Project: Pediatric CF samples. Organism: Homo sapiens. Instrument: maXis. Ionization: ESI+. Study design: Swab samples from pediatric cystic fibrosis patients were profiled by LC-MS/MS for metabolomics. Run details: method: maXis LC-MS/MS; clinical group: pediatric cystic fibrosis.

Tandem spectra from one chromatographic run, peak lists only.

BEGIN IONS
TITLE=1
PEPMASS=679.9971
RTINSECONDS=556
87.0430 13
203.1290 25
233.1757 14
285.0923 10
309.2783 18
337.1036 46
365.1359 100
366.1377 34
677.3845 17
678.3829 17
END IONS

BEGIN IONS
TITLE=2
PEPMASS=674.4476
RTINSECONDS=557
277.0686 36
305.0666 100
323.0776 95
333.1343 27
379.1388 89
380.1408 32
407.2010 65
435.2003 49
509.2684 44
672.4835 24
END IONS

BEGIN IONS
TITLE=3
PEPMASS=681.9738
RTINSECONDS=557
175.1302 5
289.0868 5
309.2794 4
327.1483 5
337.1027 11
365.1358 15
401.2185 6
457.2794 5
679.4000 100
680.4019 52
END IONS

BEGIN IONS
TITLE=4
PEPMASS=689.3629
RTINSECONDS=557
133.0837 7
133.1036 8
197.0061 16
423.1955 11
479.2588 37
497.2729 26
633.2905 5
687.4175 36
687.4753 21
689.3629 100
END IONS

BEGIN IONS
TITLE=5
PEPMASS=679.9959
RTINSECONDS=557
117.0899 15
203.1290 36
215.1642 12
337.1012 38
338.1103 26
365.1345 100
366.1332 24
537.4958 14
662.6042 19
677.3956 21
END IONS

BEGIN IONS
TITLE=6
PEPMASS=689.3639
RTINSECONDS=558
197.0084 12
395.2046 9
423.2039 13
479.2609 57
480.2634 30
497.2707 24
498.2798 12
633.2916 12
687.4755 31
689.3641 100
END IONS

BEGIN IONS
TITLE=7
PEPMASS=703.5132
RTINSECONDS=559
157.1189 16
175.1335 13
177.1104 14
184.0744 24
331.2360 13
367.0656 13
377.3261 15
540.4638 100
541.4675 39
701.4420 21
END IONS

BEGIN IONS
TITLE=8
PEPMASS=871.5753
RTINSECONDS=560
139.1176 11
216.1427 10
228.1376 10
296.2541 10
309.2773 16
310.2820 14
690.6395 13
869.5276 18
869.6176 12
871.5732 100
END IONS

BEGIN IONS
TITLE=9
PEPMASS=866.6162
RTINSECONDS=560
184.0769 10
215.1281 28
303.1859 7
309.2805 100
310.2843 10
337.1063 8
353.3099 7
548.4106 6
863.5404 8
866.6174 18
END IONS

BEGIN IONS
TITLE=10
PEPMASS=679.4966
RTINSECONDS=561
101.0604 17
177.1070 12
203.1236 14
277.2084 13
337.1011 14
365.1349 100
366.1423 20
458.3146 10
675.3854 11
677.3835 59
END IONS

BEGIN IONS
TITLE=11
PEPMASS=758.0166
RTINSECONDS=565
117.0914 25
175.1327 34
184.0738 58
186.1231 29
233.1734 39
505.3353 32
679.4584 29
754.5341 25
755.5496 31
758.0216 100
END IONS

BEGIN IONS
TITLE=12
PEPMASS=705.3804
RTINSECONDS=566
184.0717 24
305.0656 12
361.1642 10
369.0812 18
447.1953 10
476.2366 19
702.4518 14
703.4894 38
703.5287 40
705.3806 100
END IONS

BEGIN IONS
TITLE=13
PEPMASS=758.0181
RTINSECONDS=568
117.0927 36
175.1327 22
184.0735 32
186.1266 24
233.1742 32
447.2932 21
505.3297 25
755.0399 23
755.5381 35
758.0186 100
END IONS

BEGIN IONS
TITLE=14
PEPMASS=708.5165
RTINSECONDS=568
87.0450 6
157.1232 5
184.0720 6
203.1250 5
233.1721 7
365.1356 12
705.3786 100
706.3858 50
706.4528 11
706.5330 8
END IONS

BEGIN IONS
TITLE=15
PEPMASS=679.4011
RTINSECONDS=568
303.0498 10
309.2780 10
311.2837 13
321.0581 28
337.1024 21
365.1356 66
366.1448 12
621.3156 10
677.3896 36
679.4020 100
END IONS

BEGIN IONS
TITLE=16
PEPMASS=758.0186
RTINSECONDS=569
117.0906 12
175.1317 26
186.1221 17
244.1667 15
389.2501 28
447.2896 19
505.3331 17
755.0495 19
755.5411 24
758.0170 100
END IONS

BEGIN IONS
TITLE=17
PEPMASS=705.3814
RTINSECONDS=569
184.0758 14
361.1623 14
362.1649 7
371.2348 4
447.1993 5
476.2431 18
649.3083 8
703.4249 4
703.5288 12
705.3800 100
END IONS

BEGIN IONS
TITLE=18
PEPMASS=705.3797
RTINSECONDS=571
117.0932 20
184.0764 23
365.1346 19
369.0888 14
447.2887 14
702.4534 24
702.9596 16
703.4864 21
703.5333 23
705.3821 100
END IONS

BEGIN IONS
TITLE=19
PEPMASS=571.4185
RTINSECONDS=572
133.0822 7
142.9375 7
162.0511 7
217.1023 7
228.1537 7
263.1643 7
373.2700 7
455.3380 7
569.4315 21
571.4176 100
END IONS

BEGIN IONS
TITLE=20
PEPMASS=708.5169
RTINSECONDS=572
184.0748 77
200.1195 43
233.1729 51
365.1356 100
397.3720 27
505.3405 26
705.3754 64
705.4509 37
706.1432 44
706.3828 87
END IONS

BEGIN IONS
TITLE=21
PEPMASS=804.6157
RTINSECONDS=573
184.0725 100
278.2375 16
279.2313 12
283.2575 16
328.3186 13
365.1349 13
606.5391 15
621.4825 23
622.4896 23
745.4796 18
END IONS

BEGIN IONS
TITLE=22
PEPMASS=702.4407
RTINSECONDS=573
223.0214 21
249.0052 15
267.0140 9
295.0076 100
296.0102 10
313.0183 54
314.0207 10
369.0795 23
370.0835 7
425.1428 13
END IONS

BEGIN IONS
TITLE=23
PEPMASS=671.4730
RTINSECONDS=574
125.0940 23
171.1007 29
189.1102 84
227.1270 100
245.1407 32
295.0757 25
397.2173 97
415.2307 82
483.3632 78
669.4537 22
END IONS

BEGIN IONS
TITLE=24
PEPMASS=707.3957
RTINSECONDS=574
184.0745 4
333.0375 3
365.1338 3
521.1964 2
533.2718 2
577.2548 5
651.3339 15
652.3336 3
705.3846 2
707.3965 100
END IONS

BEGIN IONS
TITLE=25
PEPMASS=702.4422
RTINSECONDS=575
223.0230 15
249.0021 16
267.0134 14
295.0086 100
296.0071 10
313.0176 86
369.0790 27
370.0798 10
425.1408 21
702.4459 12
END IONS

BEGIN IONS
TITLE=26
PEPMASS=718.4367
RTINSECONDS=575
239.0911 34
264.9986 32
293.0627 25
306.2779 24
311.0009 36
323.1475 26
367.1401 31
423.2003 100
469.2037 25
497.2694 28
END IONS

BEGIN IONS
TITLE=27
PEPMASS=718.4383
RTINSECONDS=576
237.0036 42
264.9916 50
283.0056 37
311.0735 64
323.1472 59
329.0121 39
339.0690 52
367.1333 71
395.1344 40
423.1978 100
END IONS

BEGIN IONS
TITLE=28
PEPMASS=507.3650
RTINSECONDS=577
85.1018 9
95.0849 10
132.0942 10
173.1274 9
355.2745 20
395.2374 13
473.3731 9
505.3246 10
505.3806 10
507.3626 100
END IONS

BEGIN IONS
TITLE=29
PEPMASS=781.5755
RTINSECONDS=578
117.0896 54
175.1323 57
184.0727 100
233.1740 55
273.1869 23
337.1092 23
367.2646 28
779.4468 58
779.5299 37
781.5715 47
END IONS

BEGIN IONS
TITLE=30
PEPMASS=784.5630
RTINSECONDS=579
117.0899 48
175.1316 79
184.0735 100
215.1435 27
233.1745 66
291.2142 29
563.3704 24
621.4119 22
781.5583 25
782.5696 53
END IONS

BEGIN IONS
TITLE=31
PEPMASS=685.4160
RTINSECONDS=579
225.0360 32
249.0008 37
251.0176 20
267.0126 30
295.0087 76
297.0216 100
313.0186 57
315.0330 98
323.0765 16
683.4740 16
END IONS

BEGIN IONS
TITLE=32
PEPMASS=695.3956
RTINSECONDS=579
302.0214 6
491.3732 6
507.3588 6
593.3311 9
621.3267 5
622.3198 6
639.3354 5
693.3917 7
693.4503 9
695.4000 100
END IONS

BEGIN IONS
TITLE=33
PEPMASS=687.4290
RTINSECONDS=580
207.0292 8
225.0400 19
249.0030 10
251.0171 12
267.0106 8
295.0067 16
297.0242 100
315.0324 59
316.0362 9
333.0439 8
END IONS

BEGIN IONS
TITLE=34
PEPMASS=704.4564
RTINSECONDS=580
225.0384 13
249.0019 10
267.0121 12
295.0067 21
297.0229 96
298.0281 13
313.0193 24
315.0331 100
371.0959 18
651.3293 12
END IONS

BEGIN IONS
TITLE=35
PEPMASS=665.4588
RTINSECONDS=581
365.1345 13
409.2183 13
477.3575 12
599.4218 32
645.5359 9
649.4705 10
662.4312 11
663.4112 49
663.4688 50
665.4557 100
END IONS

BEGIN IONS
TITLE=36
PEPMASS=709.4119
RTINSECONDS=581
297.0224 2
365.1322 2
577.2596 2
579.2766 4
651.3344 5
652.3386 2
653.3480 8
654.3531 3
707.3972 37
709.4120 100
END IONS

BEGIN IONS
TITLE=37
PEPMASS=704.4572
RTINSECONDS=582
225.0399 15
249.0023 15
267.0143 14
295.0078 21
297.0231 99
298.0268 13
313.0184 18
315.0341 100
316.0378 16
371.0965 22
END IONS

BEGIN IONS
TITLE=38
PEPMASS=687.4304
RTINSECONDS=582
223.0256 10
225.0405 24
269.0270 9
295.0076 9
297.0239 100
298.0253 9
301.0235 8
315.0336 66
316.0394 7
371.0968 8
END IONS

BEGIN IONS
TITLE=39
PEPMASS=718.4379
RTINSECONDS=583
237.0011 17
239.0913 24
311.0063 18
323.1468 36
325.1965 27
367.1390 22
423.1992 100
424.2050 22
497.2712 28
525.2722 25
END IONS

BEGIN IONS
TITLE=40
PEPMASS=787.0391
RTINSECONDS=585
175.1332 20
233.1746 20
244.1655 23
389.2514 22
393.2967 20
447.2920 32
505.3353 25
563.3745 27
784.5590 26
787.0399 100
END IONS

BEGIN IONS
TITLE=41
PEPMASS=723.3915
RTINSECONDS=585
149.0233 3
149.0613 4
337.1033 19
413.2652 6
621.3135 3
667.3290 17
668.3315 5
721.4055 10
721.4940 5
723.3915 100
END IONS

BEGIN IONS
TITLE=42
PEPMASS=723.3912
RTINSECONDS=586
283.2639 2
337.1063 2
425.2055 2
611.2611 2
621.3285 3
667.3267 21
668.3413 4
721.3950 2
721.4958 2
723.3907 100
END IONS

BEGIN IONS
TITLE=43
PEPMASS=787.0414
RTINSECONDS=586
175.1328 21
186.1247 34
215.1447 32
244.1650 22
389.2518 30
447.2920 22
505.3327 23
563.3718 22
784.5614 24
787.0372 100
END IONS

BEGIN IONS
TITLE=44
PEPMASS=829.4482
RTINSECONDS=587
157.1201 7
173.0462 6
330.8871 6
365.1308 8
443.0891 7
515.3679 6
827.4861 6
827.5690 6
827.6337 8
829.4434 100
END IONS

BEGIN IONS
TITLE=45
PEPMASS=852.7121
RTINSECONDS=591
125.0952 9
149.1303 8
184.0690 8
283.2617 100
284.2658 27
293.2141 10
337.0988 9
483.3866 12
849.5928 9
852.7137 34
END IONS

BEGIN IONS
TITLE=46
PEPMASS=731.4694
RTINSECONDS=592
184.0719 100
305.1570 11
325.0519 15
337.1053 17
599.4389 14
727.5225 12
728.4907 11
728.5692 13
729.4984 12
731.4719 66
END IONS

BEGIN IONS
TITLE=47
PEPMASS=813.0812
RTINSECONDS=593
115.0746 30
117.0920 73
157.1229 34
175.1325 100
233.1749 95
273.1897 35
291.2150 45
389.2531 32
809.6939 28
810.5972 28
END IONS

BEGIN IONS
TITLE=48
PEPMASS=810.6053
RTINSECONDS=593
115.0746 43
117.0905 70
175.1347 61
184.0734 52
215.1455 40
233.1704 62
283.2638 78
291.2141 63
808.5768 40
808.6862 100
END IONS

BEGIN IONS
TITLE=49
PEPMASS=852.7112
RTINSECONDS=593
195.1399 7
255.2276 7
283.2633 100
284.2646 30
285.2802 6
505.3512 7
652.5777 7
849.4502 6
849.5840 7
852.7083 18
END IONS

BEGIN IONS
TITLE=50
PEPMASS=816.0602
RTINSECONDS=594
117.0909 27
175.1335 26
186.1226 34
233.1745 30
302.2010 22
331.2224 20
505.3306 25
813.5889 36
813.6301 33
816.0618 100
END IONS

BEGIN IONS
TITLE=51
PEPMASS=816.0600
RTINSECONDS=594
117.0907 21
157.1218 22
175.1336 36
215.1457 26
233.1744 22
389.2494 30
447.2957 29
505.3330 31
813.5925 56
816.0656 100
END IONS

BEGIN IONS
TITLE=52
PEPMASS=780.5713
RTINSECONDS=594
115.0728 40
117.0896 100
157.1226 38
175.1313 56
184.0720 68
233.1730 92
505.3282 47
622.4241 54
777.4777 42
778.5519 45
END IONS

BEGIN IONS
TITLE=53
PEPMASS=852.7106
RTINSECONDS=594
89.0619 7
115.0760 8
184.0720 6
221.1464 6
283.2610 100
284.2717 22
304.1708 5
327.2910 5
533.3479 5
852.7075 25
END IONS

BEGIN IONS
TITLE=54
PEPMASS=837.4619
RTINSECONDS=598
127.1474 5
133.0854 7
309.2790 40
310.2801 10
491.3659 10
497.3628 5
735.3978 12
833.6726 5
835.5844 17
837.4575 100
END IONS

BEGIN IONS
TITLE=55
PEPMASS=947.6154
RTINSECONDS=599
226.9518 46
307.2603 61
513.4034 26
621.2563 23
631.3511 23
943.7000 23
945.1326 46
945.6404 100
945.7170 47
947.6193 74
END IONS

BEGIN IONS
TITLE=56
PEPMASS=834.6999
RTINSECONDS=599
225.1473 13
309.2776 100
310.2839 40
311.2994 21
369.0059 33
453.1435 13
481.1321 15
510.2058 14
735.3928 25
831.5708 13
END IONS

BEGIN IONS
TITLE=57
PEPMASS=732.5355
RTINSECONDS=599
133.0860 15
175.1494 13
184.0724 100
185.0855 15
227.1255 15
323.2493 12
568.4949 23
569.5018 14
729.5505 26
730.5164 34
END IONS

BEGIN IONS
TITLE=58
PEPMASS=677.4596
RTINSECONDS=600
337.1036 43
338.1097 15
365.1351 100
366.1378 12
367.1357 11
421.2182 16
506.3489 13
675.4602 12
675.5504 9
677.4583 93
END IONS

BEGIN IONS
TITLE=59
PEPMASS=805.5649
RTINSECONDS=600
175.1320 93
184.0738 50
233.1754 100
283.2608 42
291.2210 30
367.2669 43
407.2967 36
447.2969 31
465.3394 33
505.3369 31
END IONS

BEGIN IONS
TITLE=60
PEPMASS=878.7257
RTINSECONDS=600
309.2411 16
309.2795 100
310.2809 26
533.3826 17
534.3936 9
678.6202 10
679.6215 9
875.6496 8
876.5887 9
878.7263 30
END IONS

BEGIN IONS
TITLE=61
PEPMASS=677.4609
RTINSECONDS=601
195.0977 11
227.1252 7
337.1028 44
338.1057 6
365.1327 100
366.1391 12
421.2181 8
505.3453 17
675.4744 17
677.4559 97
END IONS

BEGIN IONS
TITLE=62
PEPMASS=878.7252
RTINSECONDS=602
161.1332 9
277.2138 7
309.2770 100
310.2779 20
447.2746 8
533.3635 8
534.3689 8
678.6046 13
875.6063 8
878.7292 25
END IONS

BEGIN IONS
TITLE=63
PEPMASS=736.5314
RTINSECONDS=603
107.0888 10
184.0709 40
213.1458 9
267.1581 9
297.2051 9
421.3511 9
733.5209 15
733.5812 9
734.5218 11
736.5289 100
END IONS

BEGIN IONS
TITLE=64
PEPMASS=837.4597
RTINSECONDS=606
117.0899 3
175.1303 3
309.2753 15
781.3972 5
833.6440 3
834.6969 4
835.4816 14
835.6008 2
835.7062 3
837.4601 100
END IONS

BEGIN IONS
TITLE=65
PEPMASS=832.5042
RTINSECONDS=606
279.0878 19
309.2774 98
310.2829 26
353.1565 17
435.2016 21
481.2065 25
537.2663 100
538.2743 44
639.3365 98
640.3390 40
END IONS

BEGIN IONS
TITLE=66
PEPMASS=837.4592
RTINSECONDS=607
115.0743 3
233.1749 3
309.2770 21
310.2767 4
781.4044 5
834.4622 3
835.4740 19
835.6677 3
835.7112 3
837.4584 100
END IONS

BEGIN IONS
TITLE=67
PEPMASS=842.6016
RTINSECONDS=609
117.0899 42
157.1209 33
175.1330 49
186.1254 40
233.1738 35
838.4666 67
839.4641 100
839.6545 29
840.4624 34
842.5969 45
END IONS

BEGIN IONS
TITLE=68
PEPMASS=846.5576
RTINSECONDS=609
355.0287 94
356.0308 13
365.1344 11
411.0887 39
412.0967 12
429.1039 13
486.1729 12
541.2213 21
843.6085 11
844.5823 100
END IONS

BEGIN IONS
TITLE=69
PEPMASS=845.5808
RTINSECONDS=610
175.1308 44
186.1242 55
233.1717 33
505.3349 36
563.3726 47
679.4493 38
842.0994 48
842.6064 37
843.1154 39
845.5879 100
END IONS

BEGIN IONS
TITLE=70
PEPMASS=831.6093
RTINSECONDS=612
117.0898 47
157.1200 49
159.1360 45
175.1329 51
233.1737 64
291.2131 63
309.2775 100
639.3388 71
829.5897 50
829.6320 75
END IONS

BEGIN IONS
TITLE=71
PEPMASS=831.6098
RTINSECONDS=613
117.0906 71
159.1359 39
175.1320 100
233.1716 73
251.1865 27
291.2159 36
309.2759 31
639.3327 40
829.5663 30
831.6036 39
END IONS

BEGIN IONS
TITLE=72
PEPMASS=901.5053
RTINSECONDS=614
283.2634 8
309.2792 5
421.0736 4
635.3322 4
845.4384 4
897.6560 4
899.4988 4
899.6332 4
899.7271 5
901.5043 100
END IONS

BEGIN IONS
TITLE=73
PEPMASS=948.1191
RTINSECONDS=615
307.2580 14
505.3802 17
513.3844 19
514.3999 14
558.4373 13
944.1653 18
945.1372 100
945.6265 71
946.1374 44
948.1162 72
END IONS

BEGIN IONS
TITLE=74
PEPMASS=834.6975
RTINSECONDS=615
115.0744 19
117.0920 51
175.1332 52
233.1749 62
309.2794 100
310.2809 28
389.2441 20
447.2950 20
505.3379 23
831.6572 20
END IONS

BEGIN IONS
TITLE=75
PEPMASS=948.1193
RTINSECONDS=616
227.1650 13
307.2655 41
513.3845 12
513.4162 11
944.6661 15
944.7183 11
945.1433 57
945.6453 65
946.1389 32
948.1191 100
END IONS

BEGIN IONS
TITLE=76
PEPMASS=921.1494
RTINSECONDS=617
307.2565 50
515.3965 30
842.0790 33
844.5778 28
917.4900 72
917.7136 26
918.5100 36
918.6976 37
919.6404 48
921.1434 100
END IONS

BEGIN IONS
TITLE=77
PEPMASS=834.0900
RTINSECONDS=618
115.0774 52
175.1321 100
233.1763 57
291.2136 56
309.2768 91
389.2505 41
407.2989 52
517.3864 78
830.6542 44
831.5807 44
END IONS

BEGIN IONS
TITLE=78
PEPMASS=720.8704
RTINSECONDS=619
115.0737 21
117.0902 22
157.1215 21
175.1340 54
233.1745 29
283.2621 100
291.2149 20
425.3164 22
447.2927 38
717.4843 22
END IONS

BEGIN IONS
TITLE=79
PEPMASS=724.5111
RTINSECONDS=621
117.0930 100
157.1215 55
175.1320 67
233.1772 91
283.2638 68
284.2616 50
563.3759 60
621.4158 49
679.4589 48
721.5291 45
END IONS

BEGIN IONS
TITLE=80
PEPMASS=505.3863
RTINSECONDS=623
105.0684 9
159.1205 9
208.1076 9
220.1363 7
222.1259 7
223.0906 8
229.1928 6
372.2907 8
503.3692 14
505.3833 100
END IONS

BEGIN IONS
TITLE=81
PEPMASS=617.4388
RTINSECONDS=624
309.2818 8
311.2895 15
333.1673 31
334.1722 11
335.1786 16
337.1032 12
378.3000 7
615.4238 17
615.4574 12
617.4368 100
END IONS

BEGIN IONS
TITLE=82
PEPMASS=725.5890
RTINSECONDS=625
117.0899 23
175.1346 27
283.2657 22
389.2511 18
447.2885 19
505.3319 18
563.3785 21
621.4153 25
679.4565 20
725.5878 100
END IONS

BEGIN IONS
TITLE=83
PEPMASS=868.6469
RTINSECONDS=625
115.0759 31
117.0893 41
157.1223 31
175.1331 100
186.1243 26
215.1595 26
233.1755 42
291.2194 25
866.6730 24
868.6425 66
END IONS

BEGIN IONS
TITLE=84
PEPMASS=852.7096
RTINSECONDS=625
133.0866 11
135.1141 6
177.1103 12
183.2095 8
283.2627 100
284.2663 20
285.2662 7
337.2556 7
849.5775 7
852.7164 31
END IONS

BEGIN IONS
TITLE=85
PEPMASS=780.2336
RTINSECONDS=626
117.0919 61
157.1220 51
175.1322 73
233.1725 100
447.2905 36
465.3795 43
505.3268 35
563.3698 35
679.4575 48
777.6006 36
END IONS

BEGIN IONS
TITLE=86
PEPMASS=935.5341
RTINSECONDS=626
283.2628 9
307.2690 7
555.4150 7
697.5980 7
931.7270 9
932.5765 7
932.6912 10
933.5263 13
933.6745 10
935.5391 100
END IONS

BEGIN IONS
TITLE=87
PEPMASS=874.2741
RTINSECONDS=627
117.1137 22
157.1499 25
186.1591 29
273.2384 19
563.4866 18
621.5347 27
679.5906 26
871.2883 29
871.7922 68
874.2703 100
END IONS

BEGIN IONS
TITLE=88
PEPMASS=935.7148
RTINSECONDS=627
157.1519 7
159.1718 6
169.1517 10
245.1469 7
513.4982 7
739.5450 6
776.6063 7
933.7870 16
933.8983 10
935.7109 100
END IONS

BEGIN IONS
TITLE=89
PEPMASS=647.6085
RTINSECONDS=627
97.1214 9
111.1081 7
135.1490 8
175.1515 7
291.1833 7
303.2251 7
337.1679 69
337.3016 8
645.5961 28
647.6132 100
END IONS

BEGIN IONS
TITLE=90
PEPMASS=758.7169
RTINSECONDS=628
173.1527 5
184.1087 100
397.4637 6
445.3447 6
580.6337 13
754.7633 7
755.7046 8
755.7686 6
756.7587 7
758.7059 10
END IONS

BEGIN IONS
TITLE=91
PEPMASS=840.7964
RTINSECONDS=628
117.1145 83
157.1543 47
175.1644 51
233.2175 100
349.3267 40
425.3964 45
505.4294 37
563.4868 47
837.7434 48
838.7699 36
END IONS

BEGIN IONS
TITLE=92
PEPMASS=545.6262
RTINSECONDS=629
107.1280 3
261.2458 100
261.3140 3
262.2473 16
289.2869 3
291.3022 4
360.9141 3
419.3942 5
543.6036 3
545.6261 35
END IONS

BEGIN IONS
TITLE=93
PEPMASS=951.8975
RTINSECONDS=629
117.1360 4
177.1781 5
873.9293 6
874.9528 5
947.9890 7
948.4900 17
948.9756 12
949.4913 4
949.9113 13
951.8984 100
END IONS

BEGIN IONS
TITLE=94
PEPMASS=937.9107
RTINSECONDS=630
307.3797 2
413.1880 5
414.1989 2
469.2780 2
526.3666 5
582.4503 2
767.7059 2
935.8946 34
936.0350 3
937.9117 100
END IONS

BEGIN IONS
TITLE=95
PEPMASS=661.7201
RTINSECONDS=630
109.1453 10
147.1746 12
195.1790 13
223.2191 10
307.3196 10
468.5501 11
489.5402 18
490.5564 13
659.7360 28
661.7172 100
END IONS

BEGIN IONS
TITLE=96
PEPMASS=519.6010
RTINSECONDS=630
99.1206 11
205.2002 8
223.1791 10
233.2096 18
235.2218 100
236.2240 16
355.4081 11
517.5351 7
517.5746 18
519.6058 57
END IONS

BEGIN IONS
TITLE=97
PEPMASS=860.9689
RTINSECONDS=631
115.1186 18
117.1364 49
157.1830 24
175.1990 100
233.2603 51
234.2719 18
291.3283 42
674.7682 21
857.9927 83
859.0035 82
END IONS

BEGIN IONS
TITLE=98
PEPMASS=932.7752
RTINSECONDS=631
393.0841 34
395.1005 68
411.1017 31
413.1161 75
467.1701 25
469.1873 100
470.1883 25
525.2607 72
581.3351 27
655.4178 31
END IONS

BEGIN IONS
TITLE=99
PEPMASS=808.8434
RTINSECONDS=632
177.1505 7
184.1095 8
283.3170 100
284.3201 26
327.3498 7
365.2018 4
805.7310 4
805.8015 5
806.7252 4
808.8387 21
END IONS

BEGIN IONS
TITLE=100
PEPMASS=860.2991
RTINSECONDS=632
99.0984 26
157.1531 48
175.1677 100
233.2176 58
291.2757 47
389.3268 23
447.3701 26
519.5060 35
857.8301 91
858.7469 33
END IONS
